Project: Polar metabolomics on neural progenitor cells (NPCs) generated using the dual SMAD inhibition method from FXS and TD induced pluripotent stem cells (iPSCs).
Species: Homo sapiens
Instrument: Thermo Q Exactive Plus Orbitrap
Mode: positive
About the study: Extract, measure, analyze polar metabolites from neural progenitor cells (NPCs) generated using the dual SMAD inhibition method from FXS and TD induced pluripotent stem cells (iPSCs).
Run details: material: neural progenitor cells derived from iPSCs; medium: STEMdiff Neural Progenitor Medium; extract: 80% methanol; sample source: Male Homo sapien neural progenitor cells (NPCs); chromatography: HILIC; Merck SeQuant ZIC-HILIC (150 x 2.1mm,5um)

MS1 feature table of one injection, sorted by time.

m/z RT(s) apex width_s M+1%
79.042 492 2.3e5 13 -
147.511 492 1.6e5 11 -
237.164 492 1.6e5 8 -
95.013 492 1.2e5 14 -
542.068 493 4.4e5 13 -
225.054 493 3.4e5 20 -
156.065 493 3.1e5 16 -
333.564 493 2.7e5 10 -
366.064 493 1.7e5 6 -
125.038 493 1.7e5 59 -
304.162 493 1.4e5 16 -
130.033 495 5.1e5 14 -
147.089 495 4.9e5 16 -
130.097 495 4.7e5 13 -
129.333 495 2.9e5 10 -
114.111 495 1.9e5 48 -
141.051 495 1.9e5 16 -
289.187 495 1.6e5 23 -
124.041 495 1.4e5 21 -
210.072 496 2.5e5 17 -
337.097 496 2.2e5 14 -
207.014 496 2.0e5 10 -
315.128 496 1.6e5 6 -
378.115 496 1.6e5 7 -
345.213 496 1.5e5 21 -
272.172 497 3.7e5 34 -
244.165 497 3.4e5 35 -
146.980 497 3.2e5 28 -
117.066 497 1.7e5 7 -
385.174 497 1.3e5 10 -
172.133 499 2.0e5 20 -
260.074 499 2.0e5 8 -
203.223 499 1.8e5 25 -
381.079 499 1.5e5 10 -
178.059 499 1.4e5 6 -
97.992 499 1.3e5 21 -
137.071 499 1.0e5 10 -
177.025 500 4.4e5 7 -
100.040 500 1.6e5 21 -
317.096 500 1.5e5 8 -
269.099 500 1.4e5 14 -
73.085 500 1.4e5 21 -
132.121 502 4.3e5 20 -
116.035 502 3.1e5 11 -
233.077 502 2.7e5 8 -
112.051 502 1.9e5 18 -
132.089 502 1.6e5 20 -
163.075 502 1.5e5 20 -
344.066 502 1.4e5 8 -
138.066 502 1.0e5 17 -
439.080 502 9.0e4 6 -
152.071 502 7.3e4 11 -
235.129 503 4.3e5 11 -
246.181 503 2.3e5 11 -
204.134 503 2.1e5 16 -
295.114 503 1.7e5 8 -
415.143 503 1.6e5 10 -
238.092 503 1.3e5 14 -
360.150 503 1.2e5 14 -
368.029 503 1.1e5 10 -
403.232 503 1.1e5 16 -
315.273 503 8.0e4 7 -
428.276 503 7.8e4 7 -
136.076 503 7.6e4 10 -
276.156 504 1.8e5 11 -
278.135 504 1.7e5 10 -
541.161 504 1.4e5 13 -
329.193 504 1.3e5 14 -
681.119 504 1.2e5 13 -
98.061 504 1.1e5 16 -
372.151 504 9.3e4 14 -
159.157 504 8.5e4 11 -
115.095 504 6.7e4 8 -
659.139 506 5.5e5 14 -
348.044 506 3.4e5 16 -
308.145 506 2.3e5 11 -
639.150 506 1.4e5 10 -
263.087 506 1.3e5 8 -
72.045 506 1.2e5 17 -
290.171 506 9.8e4 7 -
148.097 506 8.1e4 16 -
144.102 506 7.4e4 10 -
386.068 507 4.1e5 13 -
291.064 507 2.8e5 10 -
215.154 507 1.7e5 7 -
146.118 507 1.2e5 14 -
393.109 507 1.1e5 6 -
966.211 507 1.0e5 8 -
240.180 507 1.0e5 18 -
125.108 507 9.0e4 10 -
234.185 507 8.4e4 8 -
169.097 507 7.6e4 6 -
212.164 507 7.5e4 16 -
166.046 507 7.3e4 8 -
77.022 509 3.6e5 10 -
339.264 509 3.2e5 7 -
334.106 509 2.6e5 8 -
407.269 509 2.4e5 61 -
290.081 509 2.0e5 10 -
301.187 509 1.8e5 10 -
